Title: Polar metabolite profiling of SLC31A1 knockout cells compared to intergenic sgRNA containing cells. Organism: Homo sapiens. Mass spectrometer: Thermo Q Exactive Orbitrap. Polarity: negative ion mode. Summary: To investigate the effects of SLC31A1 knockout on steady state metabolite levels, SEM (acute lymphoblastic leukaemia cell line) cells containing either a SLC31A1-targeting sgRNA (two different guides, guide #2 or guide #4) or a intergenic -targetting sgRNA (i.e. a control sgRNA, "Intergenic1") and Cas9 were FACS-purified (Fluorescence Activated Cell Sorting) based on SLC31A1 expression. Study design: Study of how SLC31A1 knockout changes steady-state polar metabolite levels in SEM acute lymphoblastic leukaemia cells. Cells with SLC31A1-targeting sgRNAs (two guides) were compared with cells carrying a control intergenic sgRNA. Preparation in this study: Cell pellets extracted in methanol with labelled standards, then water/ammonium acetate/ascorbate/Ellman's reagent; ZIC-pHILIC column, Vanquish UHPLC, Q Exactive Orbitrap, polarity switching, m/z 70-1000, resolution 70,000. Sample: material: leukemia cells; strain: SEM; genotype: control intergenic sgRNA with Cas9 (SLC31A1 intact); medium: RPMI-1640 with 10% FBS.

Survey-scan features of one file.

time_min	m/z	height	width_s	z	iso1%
11.63	153.019	9.4e4	30	-	-
11.63	281.030	8.4e4	21	-	-
11.65	335.006	1.3e6	9	1	11
11.65	72.993	4.3e5	12	-	-
11.65	239.004	2.8e5	54	-	-
11.65	246.990	2.1e5	7	-	-
11.65	368.977	1.5e5	7	-	-
11.65	744.087	1.5e5	13	-	-
11.65	350.975	1.3e5	52	-	-
11.65	74.994	9.6e4	37	-	-
11.65	151.040	8.8e4	32	-	-
11.67	76.970	9.8e5	20	-	-
11.67	365.017	4.1e5	8	-	-
11.67	334.046	4.0e5	14	-	-
11.67	334.010	2.9e5	9	-	-
11.67	277.001	1.9e5	6	-	-
11.67	358.938	1.5e5	7	-	-
11.67	378.927	1.4e5	11	-	-
11.67	299.953	1.2e5	14	-	-
11.67	140.981	9.1e4	21	-	-
11.67	438.013	8.6e4	11	-	-
11.69	177.986	1.3e5	13	-	-
11.69	195.030	9.2e4	22	-	-
11.69	174.947	8.4e4	29	-	-
11.70	197.978	8.0e5	42	-	-
11.70	300.950	5.9e5	13	-	-
11.70	362.993	3.2e5	146	-	-
11.70	222.972	2.2e5	12	-	-
11.70	451.073	1.3e5	16	-	-
11.70	135.036	1.0e5	13	-	-
11.72	183.030	8.1e5	13	1	10
11.72	108.004	4.8e5	5	-	-
11.72	111.045	3.1e5	15	-	-
11.72	316.981	1.7e5	13	-	-
11.72	319.067	1.0e5	14	-	-
11.72	375.057	9.7e4	32	-	-
11.74	201.040	9.7e5	14	1	16
11.74	139.040	7.3e5	13	1	9
11.74	198.063	3.1e5	5	-	-
11.74	227.020	3.0e5	18	-	-
11.74	189.004	1.4e5	21	-	-
11.74	230.030	1.3e5	11	-	-
11.76	291.036	7.5e5	16	1	17
11.76	197.912	3.7e5	37	-	-
11.76	426.981	2.3e5	9	-	-
11.76	407.083	1.8e5	37	-	-
11.76	349.004	1.6e5	12	-	-
11.76	156.030	1.2e5	26	-	-
11.76	641.005	1.0e5	16	-	-
11.76	109.029	9.4e4	23	-	-
11.78	197.977	8.2e5	21	-	-
11.78	327.036	1.4e5	15	-	-
11.78	197.908	1.1e5	36	-	-
11.78	387.057	1.0e5	40	-	-
11.78	365.073	9.0e4	29	-	-
11.80	194.906	4.2e5	12	-	-
11.80	297.912	3.0e5	35	-	-
11.80	219.968	2.8e5	26	-	-
11.80	145.014	2.8e5	21	-	-
11.80	258.921	2.4e5	20	-	-
11.80	317.052	2.2e5	32	-	-
11.80	235.046	1.6e5	9	-	-
11.80	345.047	1.5e5	22	-	-
11.80	336.899	1.3e5	19	-	-
11.80	189.040	1.1e5	34	-	-
11.80	126.020	1.1e5	34	-	-
11.80	259.961	1.0e5	16	-	-
11.82	170.010	2.5e5	8	-	-
11.82	259.046	2.2e5	13	-	-
11.82	303.036	2.2e5	14	-	-
11.82	261.966	2.1e5	16	-	-
11.82	265.056	1.9e5	15	-	-
11.82	209.022	1.6e5	7	-	-
11.82	405.068	1.2e5	34	-	-
11.82	239.140	1.2e5	36	-	-
11.82	157.051	1.1e5	21	-	-
11.82	393.068	1.0e5	34	-	-
11.82	170.997	1.0e5	11	-	-
11.82	214.985	1.0e5	23	-	-
11.82	435.078	9.8e4	16	-	-
11.82	272.883	9.8e4	14	-	-
11.82	212.020	9.3e4	13	-	-
11.84	172.958	8.4e5	23	-	-
11.84	197.995	7.1e5	44	-	-
11.84	221.030	5.8e5	12	-	-
11.84	108.004	5.5e5	12	1	9
11.84	153.990	3.8e5	14	-	-
11.84	309.046	3.2e5	37	-	-
11.84	205.035	3.2e5	9	-	-
11.84	790.942	2.7e5	7	1	24
11.84	377.073	1.4e5	22	-	-
11.84	351.057	1.3e5	19	-	-
11.84	394.992	1.2e5	23	-	-
11.84	198.016	1.2e5	18	-	-
11.84	357.046	1.2e5	18	-	-
11.84	221.155	1.1e5	37	-	-
11.84	429.067	1.0e5	5	-	-
11.84	261.061	9.4e4	25	-	-
11.84	213.040	9.1e4	27	-	-
11.84	289.056	8.9e4	9	-	-
11.84	181.992	8.4e4	14	-	-
11.86	305.051	1.1e6	12	1	18
11.86	140.983	8.4e5	7	-	-
11.86	87.009	4.4e5	6	-	-
11.86	321.047	2.8e5	18	-	-
11.86	343.031	2.5e5	15	-	-
11.86	175.025	2.1e5	9	-	-
11.86	335.062	2.1e5	14	-	-
11.86	447.078	2.1e5	12	-	-
11.86	113.024	1.8e5	20	-	-
11.86	197.968	1.3e5	21	-	-
11.86	254.030	1.2e5	13	-	-
11.86	313.020	1.1e5	16	-	-
11.86	389.053	1.1e5	22	-	-
11.86	309.025	1.1e5	8	-	-
11.86	269.030	1.1e5	33	-	-
11.86	231.051	9.4e4	34	-	-
11.88	173.009	8.9e5	11	-	-
11.88	279.036	6.7e5	12	1	13
11.88	187.025	3.4e5	12	-	-
11.88	157.014	2.6e5	8	-	-
11.88	85.029	2.2e5	26	-	-
11.88	252.983	2.1e5	19	-	-
11.88	168.981	1.6e5	9	-	-
11.88	198.065	1.6e5	11	-	-
11.88	330.960	1.5e5	18	-	-
11.88	477.069	1.5e5	15	-	-
11.88	398.967	9.1e4	7	-	-
11.88	346.992	8.5e4	7	-	-
11.90	360.971	1.1e6	8	1	15
11.90	389.985	5.9e5	8	-	-
11.90	403.052	3.3e5	12	1	14
11.90	269.014	2.6e5	11	-	-
11.90	166.975	2.4e5	11	-	-
11.90	359.974	2.1e5	9	-	-
11.90	100.988	2.1e5	12	-	-
11.90	154.014	2.0e5	15	-	-
11.90	251.004	1.4e5	12	-	-
11.90	78.959	1.2e5	11	-	-
11.90	297.025	1.1e5	33	-	-
11.90	408.981	1.0e5	41	-	-
11.90	304.031	9.1e4	11	-	-
11.92	179.020	1.1e6	13	-	-
11.92	281.997	6.3e5	9	-	-
11.92	267.036	4.2e5	14	1	13
11.92	468.959	3.4e5	9	-	-
11.92	425.038	1.7e5	8	-	-
11.92	395.027	1.5e5	14	-	-
11.92	193.035	9.7e4	13	-	-
11.92	232.993	9.5e4	8	-	-
11.92	268.018	9.0e4	13	-	-
11.94	438.948	1.7e5	9	-	-
11.94	321.008	1.6e5	11	-	-
11.94	220.993	1.1e5	11	-	-
11.94	120.977	9.2e4	6	-	-
11.96	305.062	1.9e5	11	-	-
11.96	308.072	1.8e5	11	-	-
11.96	397.043	9.2e4	11	-	-
11.98	617.155	5.2e5	13	1	29
11.98	277.001	3.7e5	9	-	-
11.98	304.996	3.4e5	9	-	-
11.98	263.021	3.4e5	12	-	-
11.98	611.148	1.7e5	9	-	-
11.98	588.076	1.6e5	11	-	-
11.98	338.966	9.2e4	12	-	-
11.98	388.949	8.8e4	8	-	-
11.98	167.045	8.5e4	9	-	-
12.00	306.015	3.7e5	9	-	-
12.00	86.025	2.8e5	13	-	-
12.00	233.011	2.1e5	12	-	-
12.00	427.053	8.3e4	15	-	-
12.02	300.914	1.1e6	8	-	-
12.02	154.947	9.9e5	9	-	-
12.02	114.020	2.9e5	13	-	-
12.02	211.972	2.7e5	15	-	-
12.02	264.946	2.3e5	8	-	-
12.02	314.946	1.8e5	13	-	-
12.02	114.984	1.5e5	15	-	-
12.02	227.932	1.4e5	7	-	-
12.02	418.959	1.3e5	8	-	-
12.02	312.930	1.3e5	13	-	-
12.02	131.998	1.0e5	11	-	-
12.04	299.916	1.4e6	7	1	28
12.04	290.947	1.1e6	14	1	9
12.04	226.932	1.0e6	8	-	-
12.04	128.968	4.1e5	11	-	-
12.04	132.995	3.9e5	11	-	-
12.04	204.980	2.9e5	7	-	-
12.04	149.954	2.8e5	12	-	-
12.04	402.925	2.4e5	9	-	-
12.04	312.943	2.3e5	12	-	-
12.04	232.925	2.0e5	11	-	-
12.04	506.928	2.0e5	13	-	-
12.04	588.935	1.5e5	12	-	-
12.04	115.921	1.2e5	14	-	-
12.04	424.907	1.2e5	11	-	-
12.04	308.015	1.2e5	9	-	-
12.04	245.011	1.1e5	8	-	-
12.04	424.920	1.0e5	12	-	-
12.04	155.947	1.0e5	8	-	-
